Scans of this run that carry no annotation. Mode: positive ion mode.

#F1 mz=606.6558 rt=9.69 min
```text
606.6568	999
296.3282	85
604.6377	81
323.3287	80
267.2682	61
324.3283	58
352.4008	41
282.3123	37
310.3083	29
298.3095	27
144.0890	25
286.3080	25
268.2677	24
298.3464	22
312.3600	20
284.3247	20
394.4578	19
419.2476	19
109.1073	19
310.3389	18
402.2264	18
590.5921	18
```

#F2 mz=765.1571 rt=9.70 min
```text
765.1558	999
223.0638	207
355.0674	198
357.0695	153
299.0622	139
301.0590	137
356.0721	105
285.0093	74
225.0485	74
300.0619	73
286.0078	67
227.0333	59
167.0580	50
358.0774	49
373.0778	40
359.0724	36
430.0930	35
375.0786	35
224.0773	32
359.0290	32
371.1030	30
302.0593	29
```

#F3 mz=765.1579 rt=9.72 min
```text
765.1555	999
299.0605	185
355.0675	164
223.0663	161
301.0558	148
357.0669	126
225.0411	118
224.0628	118
356.0696	109
285.0052	91
227.0360	85
359.0313	80
225.0632	78
226.0409	74
287.0087	67
358.0675	59
373.0978	54
281.0452	50
361.0198	49
360.0218	47
417.0284	45
184.0738	44
```

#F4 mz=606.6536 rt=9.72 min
```text
606.6540	999
267.2657	95
323.3263	66
296.3251	51
590.6585	45
352.3902	42
353.3818	34
325.3370	34
604.6891	33
328.3526	31
324.3281	29
604.6451	29
326.3781	28
282.3208	27
604.5513	24
348.2844	22
356.3892	20
127.1472	20
284.3367	20
340.3964	19
603.3956	19
195.1778	17
```

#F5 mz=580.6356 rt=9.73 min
```text
578.6509	999
580.6402	480
300.3273	457
301.3284	111
324.3586	71
298.3135	68
284.3237	63
296.3250	62
267.2701	58
578.5522	51
356.3969	43
352.3969	38
297.3334	36
323.3286	36
562.6174	35
426.4686	35
302.3326	34
270.3207	33
269.2993	32
520.5825	32
268.3007	31
95.0845	28
```

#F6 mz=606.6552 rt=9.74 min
```text
606.6546	999
296.3249	102
323.3293	93
267.2686	77
352.3925	73
604.6789	54
604.6445	52
338.3764	46
353.3870	40
590.6539	35
300.3293	34
297.3343	33
298.3138	31
282.3029	30
298.3589	30
328.3643	29
589.6432	28
324.3273	27
341.3983	23
95.0856	22
100.0442	22
284.3263	22
```

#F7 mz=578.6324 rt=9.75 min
```text
578.6259	999
300.3260	456
576.6484	148
326.3820	89
301.3310	65
284.3241	64
562.6244	63
270.3139	57
296.3351	47
296.2951	42
97.1042	39
324.3584	37
352.3971	36
325.3311	35
123.1170	34
163.0249	33
300.2888	33
294.3118	32
327.3419	29
506.5660	29
576.5887	29
272.2900	29
```

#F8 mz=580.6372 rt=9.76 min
```text
578.6337	999
300.3268	476
580.6389	471
301.3303	133
284.3315	93
267.2657	91
295.3003	85
324.3585	84
296.3289	68
268.2986	63
578.5575	55
297.3413	48
326.3767	44
562.5952	41
270.3196	40
325.3737	38
282.3114	37
271.3112	36
323.3268	33
283.3090	32
577.6663	31
285.3367	31
```

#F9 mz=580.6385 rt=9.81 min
```text
578.6550	999
300.3232	606
580.6368	560
301.3326	118
324.3629	95
268.3000	64
267.2669	56
577.6442	56
296.3198	48
256.2944	47
270.3130	42
282.2744	40
562.6241	40
352.3906	39
268.2701	35
282.3128	33
284.3267	33
312.3659	33
354.3803	31
295.3036	28
426.4529	27
326.3406	26
```

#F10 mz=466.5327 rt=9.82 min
```text
466.5290	999
284.3270	107
356.3755	100
338.3792	90
142.1637	72
310.3470	64
309.0169	56
339.3773	56
191.0996	55
239.1102	54
313.1555	54
363.1778	51
214.2601	49
256.3074	47
```

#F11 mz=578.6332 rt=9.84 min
```text
578.6270	999
300.3231	543
576.6333	143
284.3315	92
270.3118	87
295.2938	67
352.3896	67
296.3258	66
324.3627	64
268.3038	60
298.3075	58
301.3296	54
562.6200	54
312.3523	54
326.3573	47
272.2969	45
328.3558	42
267.2663	41
264.2770	33
271.3211	33
297.3483	32
308.3382	32
```

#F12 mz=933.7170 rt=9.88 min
```text
845.6259	999
846.6310	536
933.7183	534
931.2228	398
930.2227	375
915.7096	341
335.2176	231
653.4730	205
916.7114	199
680.4954	168
804.6223	162
847.6305	154
693.5020	153
764.5914	150
621.4821	124
635.4687	120
929.2303	110
805.6196	104
763.5921	104
565.3793	100
793.5886	100
803.6058	91
```

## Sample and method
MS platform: maXis
Run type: blank
Method: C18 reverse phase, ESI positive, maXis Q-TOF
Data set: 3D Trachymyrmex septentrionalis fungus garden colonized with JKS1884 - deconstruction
